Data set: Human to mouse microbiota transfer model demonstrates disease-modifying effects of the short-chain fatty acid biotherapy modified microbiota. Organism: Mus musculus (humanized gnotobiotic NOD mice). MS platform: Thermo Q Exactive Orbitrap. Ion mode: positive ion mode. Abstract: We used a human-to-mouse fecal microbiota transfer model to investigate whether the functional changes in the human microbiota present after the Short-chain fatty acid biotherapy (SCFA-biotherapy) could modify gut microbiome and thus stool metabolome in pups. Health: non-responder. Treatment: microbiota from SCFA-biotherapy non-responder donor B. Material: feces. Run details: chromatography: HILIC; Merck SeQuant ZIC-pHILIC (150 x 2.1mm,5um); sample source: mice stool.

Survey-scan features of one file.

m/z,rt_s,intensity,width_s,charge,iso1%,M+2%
316.1865,1243,1.4e6,17,-,-,-
104.1004,1243,1.1e6,15,-,-,-
281.1500,1245,1.7e6,21,1,28,-
416.2038,1246,5.3e6,32,1,23,-
371.1815,1246,2.4e6,52,-,-,-
421.1947,1246,1.0e6,25,-,-,-
401.2508,1247,4.6e6,9,1,16,-
116.1072,1247,2.8e6,20,-,-,-
147.1131,1247,1.9e6,21,-,-,-
355.1865,1247,1.6e6,30,-,-,-
353.1707,1247,1.1e6,10,-,-,-
316.1616,1248,3.8e6,22,-,-,-
411.2355,1248,2.7e6,12,-,-,-
165.1026,1248,1.6e6,41,-,-,-
272.1971,1248,1.3e6,60,-,-,-
117.1024,1248,1.3e6,22,-,-,-
278.1866,1248,1.1e6,16,-,-,-
200.1399,1249,4.3e6,19,1,15,-
243.1703,1249,1.3e6,20,-,-,-
249.1450,1249,1.2e6,13,-,-,-
354.2026,1250,5.4e6,31,1,23,-
250.1555,1251,2.1e6,18,-,-,-
322.1766,1251,1.8e6,46,-,-,-
265.1763,1251,1.4e6,21,-,-,-
195.1498,1251,1.2e6,35,-,-,-
413.2512,1253,2.0e6,15,-,-,-
301.1878,1253,1.0e6,18,-,-,-
298.1891,1254,4.5e6,14,-,-,-
287.6694,1254,4.1e6,14,-,-,-
123.0918,1254,3.9e6,39,-,-,-
283.1655,1254,3.1e6,37,-,-,-
352.1869,1254,3.0e6,27,-,-,-
401.2413,1254,3.0e6,10,-,-,-
272.1611,1254,1.1e6,20,-,-,-
381.1652,1254,1.0e6,32,-,-,-
355.2346,1255,1.3e6,9,-,-,-
336.1737,1255,1.1e6,19,-,-,-
347.1815,1256,5.4e6,19,-,-,-
205.1552,1256,4.4e6,15,-,-,-
270.1440,1256,3.3e6,18,1,12,-
370.1974,1256,2.3e6,28,-,-,-
399.1750,1256,1.8e6,38,-,-,-
255.6557,1257,1.6e6,14,-,-,-
330.1924,1257,1.4e6,15,-,-,-
362.2040,1257,4.1e6,15,-,-,-
323.1598,1257,3.2e6,15,-,-,-
402.2219,1257,1.8e6,12,-,-,-
228.1705,1257,1.0e6,25,-,-,-
270.1930,1258,2.0e6,57,-,-,-
327.2038,1258,1.9e6,9,-,-,-
464.2352,1258,1.8e6,14,1,25,-
284.1601,1258,1.6e6,26,-,-,-
348.1866,1258,1.3e6,15,-,-,-
216.1346,1259,1.0e6,13,-,-,-
302.1431,1259,1.0e6,17,-,-,-
266.1487,1260,4.1e6,12,-,-,-
137.6102,1260,3.0e6,13,-,-,-
444.2340,1260,1.8e6,11,1,42,-
274.2128,1260,1.8e6,12,1,16,-
527.2723,1260,1.3e6,19,-,-,-
341.1710,1261,4.0e6,19,1,18,-
373.1972,1261,3.2e6,16,-,-,-
224.1403,1262,4.0e6,11,1,13,-
442.2191,1262,1.1e6,17,-,-,-
384.2261,1264,3.7e6,22,-,-,-
429.2463,1264,2.5e6,18,1,23,-
224.1304,1264,2.4e6,24,-,-,-
262.1555,1264,2.2e6,26,1,27,-
265.1116,1264,2.0e6,34,-,-,-
239.1195,1264,1.1e6,6,-,-,-
209.1291,1265,4.8e6,19,1,17,-
366.1855,1266,3.9e6,19,-,-,-
325.1879,1266,1.9e6,19,-,-,-
435.1973,1266,1.2e6,10,-,-,-
130.0865,1267,1.9e6,41,-,-,-
327.1553,1268,1.6e6,38,-,-,-
409.1640,1268,1.2e6,14,-,-,-
386.1921,1269,2.1e6,20,-,-,-
303.1685,1269,1.9e6,17,-,-,-
244.1655,1269,1.6e6,16,-,-,-
273.1564,1269,1.4e6,22,-,-,-
291.1554,1269,1.2e6,28,-,-,-
338.1711,1269,1.0e6,17,-,-,-
297.1447,1270,2.3e6,25,-,-,-
324.1561,1270,1.5e6,13,-,-,-
286.6617,1270,1.2e6,14,-,-,-
208.1184,1270,1.1e6,27,-,-,-
383.1939,1271,2.9e6,17,-,-,-
340.1873,1272,4.6e6,13,1,21,-
92.0707,1272,1.7e6,20,-,-,-
306.1653,1272,1.6e6,18,-,-,-
387.1760,1272,1.5e6,24,-,-,-
156.1499,1272,1.3e6,117,-,-,-
106.0864,1272,1.2e6,23,-,-,-
139.0182,1272,3.2e6,563,-,-,-
368.1817,1272,2.2e6,19,-,-,-
230.1503,1272,1.3e6,21,-,-,-
254.6480,1272,1.2e6,15,-,-,-
425.1919,1273,4.0e6,26,1,31,-
347.1937,1273,2.6e6,20,1,23,-
317.0975,1273,2.1e6,16,-,-,-
429.1869,1273,1.1e6,29,1,30,-
437.2246,1274,2.2e6,17,1,19,-
480.2308,1274,1.3e6,11,-,-,-
359.1815,1275,2.9e6,48,-,-,-
375.1753,1275,2.1e6,34,-,-,-
296.1608,1275,1.8e6,22,1,24,-
404.2024,1277,2.6e6,12,-,-,-
136.0971,1277,2.6e6,18,-,-,-
97.9914,1278,5.0e6,123,-,-,-
275.1510,1278,1.6e6,21,-,-,-
465.2089,1278,1.2e6,19,-,-,-
202.1444,1278,1.0e6,29,-,-,-
163.1081,1279,2.6e6,17,-,-,-
416.1549,1279,2.6e6,18,1,27,-
442.1992,1280,2.3e6,13,1,27,-
256.1385,1283,1.5e6,27,-,-,-
188.1399,1283,1.1e6,20,-,-,-
357.1655,1284,1.7e6,24,-,-,-
360.1785,1285,3.1e6,8,-,-,-
195.1135,1285,2.0e6,31,-,-,-
132.1022,1285,1.8e6,20,-,-,-
407.2032,1285,1.5e6,15,-,-,-
359.1622,1285,1.4e6,14,-,-,-
214.1554,1285,1.3e6,14,-,-,-
191.1396,1285,1.2e6,10,-,-,-
421.1823,1285,1.0e6,24,-,-,-
331.1495,1286,2.7e6,24,-,-,-
327.2031,1286,2.3e6,20,-,-,-
381.1872,1287,5.1e6,20,-,-,-
116.0708,1287,3.7e6,13,-,-,-
437.1400,1287,2.9e6,14,1,18,-
389.1926,1287,2.8e6,15,-,-,-
166.1078,1287,2.6e6,34,-,-,-
405.1870,1287,1.4e6,26,-,-,-
115.0868,1287,1.1e6,11,-,-,-
237.1238,1287,1.0e6,25,-,-,-
197.1290,1288,3.9e6,28,-,-,-
141.1137,1289,1.9e6,73,-,-,-
229.1663,1289,1.9e6,16,-,-,-
286.1396,1289,1.3e6,15,-,-,-
287.2445,1289,1.1e6,68,-,-,-
177.1237,1289,1.1e6,14,-,-,-
259.1406,1290,2.5e6,15,-,-,-
236.1761,1290,2.4e6,25,-,-,-
415.1716,1290,2.3e6,22,-,-,-
276.1560,1291,4.4e6,56,-,-,-
303.1267,1291,1.2e6,15,-,-,-
182.1028,1292,4.9e6,45,-,-,-
419.2151,1292,1.7e6,14,-,-,-
146.1655,1292,1.6e6,90,-,-,-
303.1913,1292,1.6e6,14,-,-,-
363.1525,1292,1.6e6,18,-,-,-
330.1551,1292,1.4e6,17,-,-,-
318.1774,1293,2.2e6,18,-,-,-
311.1414,1293,1.6e6,15,1,22,-
390.1883,1293,1.6e6,15,-,-,-
303.1842,1293,1.1e6,11,-,-,-
406.1331,1294,1.9e6,13,-,-,-
377.1925,1294,1.3e6,9,1,28,-
315.1536,1295,4.6e6,16,1,19,-
455.2072,1295,1.3e6,21,-,-,-
341.1438,1295,1.3e6,15,-,-,-
122.0811,1295,1.3e6,25,-,-,-
274.1397,1296,4.4e6,33,-,-,-
329.1520,1296,3.4e6,15,-,-,-
238.1355,1296,3.2e6,12,-,-,-
164.1286,1297,2.8e6,18,-,-,-
393.1875,1297,2.7e6,18,1,14,-
319.2003,1297,1.1e6,15,-,-,-
273.1564,1297,1.0e6,13,-,-,-
97.9915,1298,4.7e6,23,-,-,-
343.1984,1298,3.5e6,16,1,15,-
354.1817,1298,2.2e6,49,-,-,-
167.1183,1298,1.7e6,18,-,-,-
252.1345,1299,3.0e6,13,1,17,-
260.1494,1299,2.3e6,37,-,-,-
192.6163,1299,1.2e6,15,-,-,-
303.2130,1299,1.1e6,6,-,-,-
123.0405,1300,3.4e6,374,-,-,-
423.1981,1300,2.8e6,15,1,28,-
448.2086,1300,1.7e6,42,-,-,-
186.1243,1301,1.6e6,21,-,-,-
130.0865,1302,4.1e6,14,1,8,-
181.1340,1302,3.5e6,25,1,13,-
211.1446,1302,2.0e6,18,-,-,-
254.1502,1302,2.0e6,15,-,-,-
144.1022,1302,1.9e6,14,-,-,-
260.1328,1304,2.1e6,18,-,-,-
117.1024,1307,1.9e6,18,-,-,-
152.0921,1310,1.7e6,27,-,-,-
216.1348,1310,1.5e6,20,-,-,-
214.1082,1310,1.4e6,22,-,-,-
260.1715,1311,1.4e6,14,-,-,-
318.1543,1311,1.1e6,30,-,-,-
194.1031,1313,2.0e6,29,-,-,-
135.0919,1313,1.3e6,42,-,-,-
234.1342,1315,4.1e6,36,-,-,-
453.1349,1315,1.8e6,20,-,-,-
189.1351,1319,3.1e6,18,1,8,-
